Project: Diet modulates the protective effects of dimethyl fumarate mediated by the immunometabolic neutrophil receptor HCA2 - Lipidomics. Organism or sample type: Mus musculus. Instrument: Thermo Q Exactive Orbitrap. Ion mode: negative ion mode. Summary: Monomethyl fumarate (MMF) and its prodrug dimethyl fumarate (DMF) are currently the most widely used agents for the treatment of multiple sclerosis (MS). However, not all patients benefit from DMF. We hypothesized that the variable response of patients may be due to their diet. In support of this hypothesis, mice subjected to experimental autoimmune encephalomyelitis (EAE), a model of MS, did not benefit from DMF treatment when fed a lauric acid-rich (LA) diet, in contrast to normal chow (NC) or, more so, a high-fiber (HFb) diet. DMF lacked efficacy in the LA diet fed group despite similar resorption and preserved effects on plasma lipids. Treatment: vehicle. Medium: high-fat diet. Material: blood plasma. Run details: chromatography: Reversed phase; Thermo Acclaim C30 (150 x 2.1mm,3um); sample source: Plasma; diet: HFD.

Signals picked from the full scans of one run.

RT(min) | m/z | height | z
6.93 | 787.5227 | 5.9e5 | 1
6.93 | 855.5095 | 4.4e5 | 1
6.93 | 923.4980 | 3.3e5 | 1
6.93 | 991.4846 | 2.4e5 | 1
6.93 | 604.4619 | 2.2e5 | 1
6.93 | 1059.4722 | 1.8e5 | 1
6.93 | 1127.4601 | 1.6e5 | 1
6.93 | 1195.4468 | 1.0e5 | 1
6.93 | 1331.4207 | 6.5e4 | 1
6.93 | 981.4558 | 6.2e4 | -
6.93 | 1049.4408 | 6.1e4 | -
6.93 | 1263.4338 | 6.0e4 | 1
6.93 | 1073.4870 | 5.4e4 | -
6.93 | 686.5218 | 5.3e4 | -
6.93 | 845.4814 | 5.2e4 | -
6.93 | 709.5062 | 5.1e4 | -
6.93 | 1005.5002 | 4.7e4 | -
6.93 | 1141.4754 | 3.8e4 | -
6.93 | 937.5125 | 3.4e4 | -
6.97 | 1472.8264 | 4.8e5 | 1
6.97 | 1516.8362 | 3.2e5 | 1
6.97 | 1289.7584 | 1.3e5 | 1
6.97 | 762.5075 | 1.1e5 | 1
6.97 | 900.5271 | 7.2e4 | -
6.97 | 1036.5032 | 7.0e4 | -
6.97 | 801.5381 | 6.8e4 | -
6.97 | 1242.7131 | 5.2e4 | -
6.99 | 822.5296 | 7.9e5 | 1
6.99 | 832.5389 | 2.4e5 | 1
6.99 | 806.4971 | 1.2e5 | -
6.99 | 890.5184 | 8.9e4 | 1
6.99 | 958.5050 | 8.5e4 | -
6.99 | 1026.4924 | 7.6e4 | -
7.03 | 738.5080 | 7.0e5 | 1
7.03 | 1189.7559 | 3.7e5 | 1
7.03 | 1227.7470 | 2.3e5 | 1
7.03 | 652.4559 | 2.2e5 | 1
7.03 | 722.4981 | 2.0e5 | 1
7.03 | 1237.7747 | 1.6e5 | -
7.03 | 1642.7300 | 1.4e5 | 1
7.03 | 1412.7887 | 1.3e5 | -
7.03 | 592.4342 | 1.3e5 | -
7.03 | 1281.8002 | 1.2e5 | -
7.03 | 807.5004 | 1.1e5 | 1
7.03 | 1452.7834 | 8.8e4 | -
7.03 | 662.4766 | 6.6e4 | -
7.06 | 1191.7702 | 8.0e5 | 1
7.06 | 969.6102 | 6.1e5 | 1
7.06 | 1254.7648 | 5.1e5 | 1
7.06 | 1574.7405 | 3.5e5 | 1
7.06 | 1371.2797 | 2.9e5 | -
7.06 | 1405.7772 | 2.3e5 | -
7.06 | 925.5051 | 1.9e5 | 1
7.06 | 1486.9548 | 1.5e5 | -
7.06 | 1102.5211 | 1.4e5 | 1
7.06 | 1170.5099 | 1.1e5 | -
7.06 | 1053.5109 | 9.2e4 | -
7.06 | 718.5476 | 8.1e4 | -
7.06 | 616.4613 | 7.5e4 | -
7.06 | 1353.6747 | 7.4e4 | -
7.06 | 342.6969 | 6.2e4 | -
7.06 | 1061.4793 | 6.0e4 | -
7.06 | 294.1789 | 5.2e4 | -
7.06 | 1129.4662 | 5.1e4 | -
7.06 | 792.5396 | 3.9e4 | -
7.09 | 618.4769 | 7.6e5 | 1
7.09 | 689.5232 | 4.2e5 | 1
7.09 | 966.5475 | 3.9e5 | 1
7.09 | 1034.5350 | 2.0e5 | 1
7.09 | 1354.7854 | 1.9e5 | 1
7.09 | 838.5403 | 1.8e5 | 1
7.09 | 789.5272 | 1.6e5 | 1
7.09 | 505.4256 | 1.1e5 | -
7.09 | 993.4920 | 1.1e5 | -
7.09 | 796.5126 | 8.2e4 | 1
7.09 | 877.8570 | 6.9e4 | -
7.09 | 1188.4819 | 6.1e4 | -
7.09 | 892.5726 | 4.2e4 | -
7.09 | 367.3577 | 4.0e4 | -
7.14 | 1017.5000 | 6.2e5 | 1
7.14 | 1446.0992 | 3.3e5 | 1
7.14 | 842.5553 | 3.2e5 | 1
7.14 | 916.5329 | 3.2e5 | 1
7.14 | 819.5180 | 2.7e5 | -
7.14 | 1582.0728 | 2.6e5 | 1
7.14 | 1514.0875 | 2.6e5 | 1
7.14 | 984.5199 | 2.3e5 | 1
7.14 | 1650.0638 | 2.0e5 | 1
7.14 | 789.5756 | 1.9e5 | -
7.14 | 735.5215 | 1.8e5 | 1
7.14 | 803.5090 | 1.6e5 | 1
7.14 | 759.5673 | 1.5e5 | 1
7.14 | 763.5626 | 1.4e5 | -
7.14 | 762.5403 | 1.4e5 | -
7.14 | 712.5369 | 1.3e5 | -
7.14 | 1719.0510 | 1.2e5 | 1
7.14 | 925.5511 | 1.2e5 | -
7.14 | 939.4846 | 1.2e5 | 1
7.14 | 1031.5141 | 1.2e5 | -
7.14 | 1289.4477 | 1.1e5 | -
7.14 | 1120.4942 | 1.1e5 | 1
7.14 | 1167.4902 | 1.0e5 | -
7.14 | 1550.0964 | 9.9e4 | -
7.14 | 787.5602 | 9.6e4 | -
7.14 | 895.5418 | 8.9e4 | -
7.14 | 1786.0352 | 8.7e4 | 1
7.14 | 993.5395 | 8.5e4 | -
7.14 | 872.5448 | 7.3e4 | -
7.14 | 966.5012 | 7.1e4 | -
7.14 | 1618.0828 | 7.0e4 | -
7.14 | 378.1530 | 6.9e4 | -
7.14 | 836.5450 | 6.2e4 | -
7.14 | 1079.4694 | 6.1e4 | -
7.14 | 1549.0926 | 6.0e4 | -
7.14 | 943.4978 | 5.4e4 | -
7.14 | 409.3110 | 5.0e4 | -
7.18 | 1085.4874 | 4.0e5 | 1
7.18 | 748.5138 | 2.4e5 | 1
7.18 | 1153.4747 | 2.2e5 | 1
7.18 | 1052.5066 | 1.3e5 | -
7.18 | 871.4964 | 1.2e5 | 1
7.18 | 745.4814 | 1.0e5 | -
7.18 | 963.5288 | 9.9e4 | -
7.18 | 580.4423 | 9.5e4 | -
7.18 | 1661.0697 | 9.3e4 | -
7.18 | 1061.5272 | 8.1e4 | -
7.18 | 1099.5017 | 7.7e4 | -
7.18 | 1007.4704 | 7.4e4 | 1
7.18 | 688.4928 | 6.7e4 | -
7.18 | 1075.4586 | 5.9e4 | -
7.18 | 678.4724 | 5.8e4 | -
7.18 | 1143.4455 | 5.7e4 | -
7.23 | 1474.8270 | 7.8e5 | 1
7.23 | 794.4986 | 2.5e5 | 1
7.23 | 844.5130 | 1.7e5 | -
7.23 | 1235.6879 | 1.6e5 | -
7.23 | 1543.8182 | 1.4e5 | -
7.23 | 1221.4624 | 1.1e5 | 1
7.23 | 857.5618 | 5.0e4 | -
7.23 | 1500.0829 | 4.8e4 | -
7.23 | 647.4278 | 4.2e4 | -
7.26 | 1151.7063 | 6.6e5 | 1
7.26 | 866.5171 | 3.7e5 | 1
7.26 | 934.5055 | 3.1e5 | 1
7.26 | 1081.7007 | 1.5e5 | 1
7.26 | 1127.7069 | 1.4e5 | -
7.26 | 1070.4803 | 1.4e5 | 1
7.26 | 1219.6921 | 1.3e5 | -
7.26 | 1206.4568 | 6.2e4 | -
7.26 | 1357.4352 | 5.6e4 | -
7.26 | 841.6437 | 4.1e4 | -
7.30 | 1396.7943 | 3.1e5 | 1
7.30 | 1002.4928 | 2.2e5 | 1
7.30 | 670.5262 | 1.5e5 | -
7.30 | 716.5346 | 1.2e5 | -
7.30 | 1138.4683 | 1.2e5 | 1
7.30 | 1287.7433 | 1.1e5 | -
7.30 | 1129.7103 | 3.8e4 | -
7.34 | 812.5454 | 1.5e5 | -
7.34 | 831.5027 | 1.5e5 | 1
7.34 | 1350.4694 | 1.2e5 | 1
7.34 | 856.5122 | 7.0e4 | -
7.34 | 873.6710 | 6.4e4 | -
7.36 | 818.5557 | 7.4e5 | 1
7.36 | 1214.4976 | 3.0e5 | 1
7.36 | 760.4916 | 2.1e5 | 1
7.36 | 1282.4846 | 2.0e5 | 1
7.36 | 845.5322 | 1.6e5 | 1
7.36 | 1000.5071 | 1.1e5 | 1
7.36 | 810.5057 | 1.1e5 | -
7.36 | 886.5430 | 1.0e5 | 1
7.36 | 1027.5234 | 9.7e4 | -
7.36 | 1526.0976 | 9.1e4 | -
7.36 | 1593.0818 | 8.7e4 | -
7.36 | 959.5372 | 7.8e4 | -
7.36 | 1054.5624 | 7.7e4 | -
7.36 | 1644.0984 | 7.7e4 | -
7.36 | 1095.5107 | 7.4e4 | -
7.36 | 1418.4579 | 6.9e4 | -
7.36 | 367.3576 | 6.8e4 | -
7.36 | 2062.0268 | 6.4e4 | -
7.36 | 1113.4839 | 6.2e4 | -
7.36 | 856.4187 | 5.5e4 | -
7.36 | 1110.5115 | 4.7e4 | -
7.36 | 1205.4724 | 4.2e4 | -
7.41 | 1078.5222 | 7.6e5 | 1
7.41 | 1028.5070 | 5.8e5 | 1
7.41 | 1146.5098 | 4.9e5 | 1
7.41 | 1654.1064 | 4.0e5 | 1
7.41 | 864.5318 | 2.5e5 | 1
7.41 | 1790.0816 | 2.3e5 | 1
7.41 | 918.5872 | 2.1e5 | 1
7.41 | 1704.1228 | 2.1e5 | 1
7.41 | 1858.0658 | 1.8e5 | 1
7.41 | 720.4438 | 1.7e5 | -
7.41 | 1772.1057 | 1.7e5 | 1
7.41 | 1232.4669 | 1.7e5 | 1
7.41 | 932.5202 | 1.7e5 | 1
7.41 | 888.5777 | 1.6e5 | 1
7.41 | 1841.0957 | 1.6e5 | -
